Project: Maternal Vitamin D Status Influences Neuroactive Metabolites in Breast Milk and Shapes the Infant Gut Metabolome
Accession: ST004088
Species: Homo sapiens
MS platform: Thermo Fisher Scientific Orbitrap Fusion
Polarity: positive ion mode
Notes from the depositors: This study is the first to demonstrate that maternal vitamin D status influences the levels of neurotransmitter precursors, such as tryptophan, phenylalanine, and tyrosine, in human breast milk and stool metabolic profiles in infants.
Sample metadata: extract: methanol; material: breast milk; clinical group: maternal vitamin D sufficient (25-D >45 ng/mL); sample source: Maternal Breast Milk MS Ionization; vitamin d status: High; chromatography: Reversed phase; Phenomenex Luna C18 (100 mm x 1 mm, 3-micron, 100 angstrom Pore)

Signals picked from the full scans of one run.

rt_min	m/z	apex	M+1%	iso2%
9.05	238.1298	2.8e4	-	-
9.06	371.3004	8.0e4	26	-
9.17	371.4010	1.4e4	-	-
9.19	371.3006	8.0e4	24	-
9.19	243.1829	2.4e4	-	-
9.19	142.0975	1.4e4	-	-
9.20	100.0394	1.5e4	-	-
9.21	113.0710	1.7e4	-	-
9.21	117.0659	1.5e4	-	-
9.25	371.3399	2.3e4	-	-
9.25	371.3445	1.3e4	-	-
9.26	371.3671	1.6e4	-	-
9.30	180.0961	1.8e4	-	-
9.30	371.2279	1.3e4	-	-
9.34	371.3360	3.0e4	-	-
9.36	371.3624	1.4e4	-	-
9.41	371.3007	8.8e4	28	-
9.45	371.2636	1.7e4	-	-
9.45	217.1070	1.6e4	-	-
9.46	371.3315	6.5e4	-	-
9.48	111.0918	2.2e4	-	-
9.48	414.3574	2.0e4	35	-
9.48	371.3639	1.8e4	-	-
9.48	128.1183	1.4e4	-	-
9.48	210.5331	1.3e4	-	-
9.51	371.3005	6.9e4	-	-
9.51	140.0819	3.6e4	-	-
9.51	217.1071	2.0e4	-	-
9.54	137.0822	1.9e4	-	-
9.54	398.1411	1.7e4	-	-
9.54	371.3640	1.4e4	-	-
9.56	372.3037	1.6e4	-	-
9.62	126.1026	3.2e4	-	-
9.62	250.6450	1.2e4	-	-
9.66	371.3652	1.8e4	-	-
9.66	227.1026	1.2e4	-	-
9.68	371.3004	8.1e4	-	-
9.68	371.3485	1.2e4	-	-
9.70	371.2928	2.5e4	-	-
9.71	316.2117	1.6e4	-	-
9.73	310.0139	1.2e4	-	-
9.74	242.0999	1.6e4	-	-
9.74	150.0494	1.4e4	-	-
9.75	158.0356	2.9e4	17	-
9.76	202.1074	3.8e4	-	-
9.76	319.0348	2.9e4	-	-
9.76	312.1302	1.4e4	-	-
9.76	315.0637	1.3e4	-	-
9.77	184.0968	1.8e4	-	-
9.81	371.2886	1.4e4	-	-
9.84	196.1261	2.4e4	-	-
9.85	325.9943	1.5e4	-	-
9.86	159.0258	1.4e4	-	-
9.87	158.0965	2.3e4	-	-
9.87	280.9967	1.4e4	-	-
9.87	297.9995	1.3e4	-	-
9.90	217.1046	2.5e4	-	-
9.92	371.2641	1.5e4	-	-
9.93	372.3035	1.6e4	-	-
9.94	120.0236	1.4e4	-	-
9.99	371.3005	7.7e4	25	-
10.00	300.5214	2.0e4	59	-
10.02	384.1147	7.8e4	17	-
10.04	391.7354	1.3e4	-	-
10.07	372.3037	1.6e4	-	-
10.10	418.3795	1.3e4	-	-
10.11	298.0968	9.4e4	13	-
10.13	371.3317	6.3e4	-	-
10.18	185.1285	4.1e4	-	-
10.19	294.1829	2.9e4	31	-
10.24	173.0808	1.3e4	-	-
10.24	371.2290	1.3e4	-	-
10.27	371.3005	6.6e4	23	-
10.27	371.2649	1.6e4	-	-
10.27	316.2117	4.5e4	19	-
10.29	371.3405	1.9e4	-	-
10.30	371.4014	1.2e4	-	-
10.34	371.2891	1.3e4	-	-
10.36	372.3019	1.6e4	-	-
10.38	195.1128	1.8e4	-	-
10.45	393.1402	1.2e4	-	-
10.46	371.3006	7.4e4	25	-
10.49	371.3006	7.1e4	-	-
10.53	371.3639	1.8e4	-	-
10.56	256.1754	5.2e4	-	-
10.57	133.0860	1.3e4	-	-
10.58	261.1308	4.6e4	-	-
10.61	372.3038	1.8e4	-	-
10.64	171.1016	1.8e4	-	-
10.66	129.0546	1.2e5	-	-
10.67	217.1070	1.8e4	-	-
10.69	244.0114	1.2e4	-	-
10.71	242.0110	2.0e4	-	-
10.72	467.2608	1.8e4	66	-
10.73	371.3665	1.6e4	-	-
10.74	129.0546	1.2e5	-	-
10.74	371.3004	6.9e4	-	-
10.74	196.0605	1.2e4	-	-
10.76	372.3039	1.8e4	-	-
10.78	298.1859	2.3e4	-	-
10.78	135.1016	1.8e4	-	-
10.78	253.1281	1.7e4	-	-
10.80	372.3038	1.6e4	-	-
10.82	171.1016	1.4e4	-	-
10.82	179.0637	1.4e4	-	-
10.82	209.1384	3.0e4	-	-
10.83	254.1962	2.9e4	-	-
10.84	371.3004	6.7e4	27	-
10.84	368.2278	1.2e4	-	-
10.89	413.1413	3.7e4	19	-
10.97	372.3039	1.6e4	-	-
10.98	371.3502	1.2e4	-	-
11.01	371.3005	6.2e4	26	-
11.03	223.1176	1.5e4	-	-
11.04	268.1754	1.4e4	-	-
11.05	217.1071	1.8e4	-	-
11.07	371.3304	6.5e4	-	-
11.08	129.0546	1.1e5	-	-
11.08	305.1570	5.4e4	15	-
11.09	465.6105	1.7e4	-	-
11.10	372.3039	1.7e4	-	-
11.12	247.1441	6.9e4	18	-
11.14	203.6499	2.1e4	-	-
11.14	371.3677	1.3e4	-	-
11.17	372.3019	1.3e4	-	-
11.19	386.2308	1.3e4	36	-
11.22	412.2540	1.4e4	-	-
11.23	373.2695	2.3e4	25	-
11.24	636.3576	1.3e4	-	-
11.24	342.2121	2.2e4	-	-
11.25	371.3684	1.3e4	-	-
11.26	297.1544	1.5e4	-	-
11.26	367.1965	1.4e4	-	-
11.28	238.1801	1.5e4	-	-
11.30	165.9829	1.2e4	-	-
11.32	371.3007	7.4e4	26	-
11.33	298.2223	6.0e4	16	-
11.33	253.1645	5.4e4	12	-
11.39	371.3273	1.1e5	-	-
11.39	182.9852	1.0e5	-	-
11.39	447.3464	2.3e4	36	-
11.39	427.3610	1.4e4	-	-
11.39	349.1832	8.5e4	16	-
11.39	400.3500	2.7e4	-	-
11.39	171.9930	2.5e4	-	-
11.39	242.9824	2.4e4	-	-
11.39	374.2641	2.2e4	-	-
11.39	174.9534	1.9e4	-	-
11.39	171.1016	1.8e4	-	-
11.39	155.9935	1.3e4	-	-
11.39	237.1849	1.2e4	-	-
11.39	324.1791	1.2e4	-	-
11.40	371.2919	1.7e4	-	-
11.40	521.1175	1.6e4	-	-
11.40	371.2636	1.5e4	-	-
11.41	236.9386	4.2e4	-	-
11.41	148.9770	2.6e4	-	-
11.41	111.9684	2.5e4	-	-
11.41	159.9647	2.5e4	-	-
11.41	441.3934	1.9e4	-	-
11.41	354.1362	1.9e4	-	-
11.41	371.3365	2.6e4	-	-
11.42	371.3290	1.1e5	-	-
11.42	516.2374	1.9e4	-	-
11.42	371.3640	1.6e4	-	-
11.42	371.2831	1.6e4	-	-
11.42	107.0704	1.4e4	-	-
11.42	176.0134	1.2e4	-	-
11.43	158.0029	5.0e4	-	-
11.43	156.9660	3.8e4	-	-
11.43	330.2278	2.6e4	-	-
11.43	130.0080	2.1e4	-	-
11.43	143.0396	1.7e4	-	-
11.43	198.1278	1.3e4	-	-
11.44	172.9563	4.8e4	-	-
11.44	114.9715	3.8e4	-	-
11.44	130.9665	3.6e4	-	-
11.44	158.1176	1.3e4	-	-
11.45	328.1601	2.4e4	-	-
11.45	356.1914	1.5e4	-	-
11.45	157.0859	1.5e4	-	-
11.45	351.2376	1.4e4	-	-
11.45	173.5459	1.2e4	-	-
11.45	417.3765	9.5e4	-	-
11.45	163.0601	6.3e4	-	-
11.45	442.0402	4.2e4	38	-
11.45	371.0833	4.0e4	-	-
11.45	365.1056	3.5e4	-	-
11.45	365.1573	3.3e4	-	-
11.45	360.1501	3.2e4	-	-
11.45	396.0348	2.4e4	-	-
11.45	211.5521	1.8e4	-	-
11.45	433.0191	1.7e4	-	-
11.45	165.9829	1.6e4	-	-
11.45	311.1336	1.6e4	-	-
11.45	232.9801	1.5e4	-	-
11.45	173.5448	1.5e4	-	-
11.45	159.0836	1.2e4	-	-
11.46	155.9932	1.4e4	-	-
11.46	428.2488	1.3e4	-	-
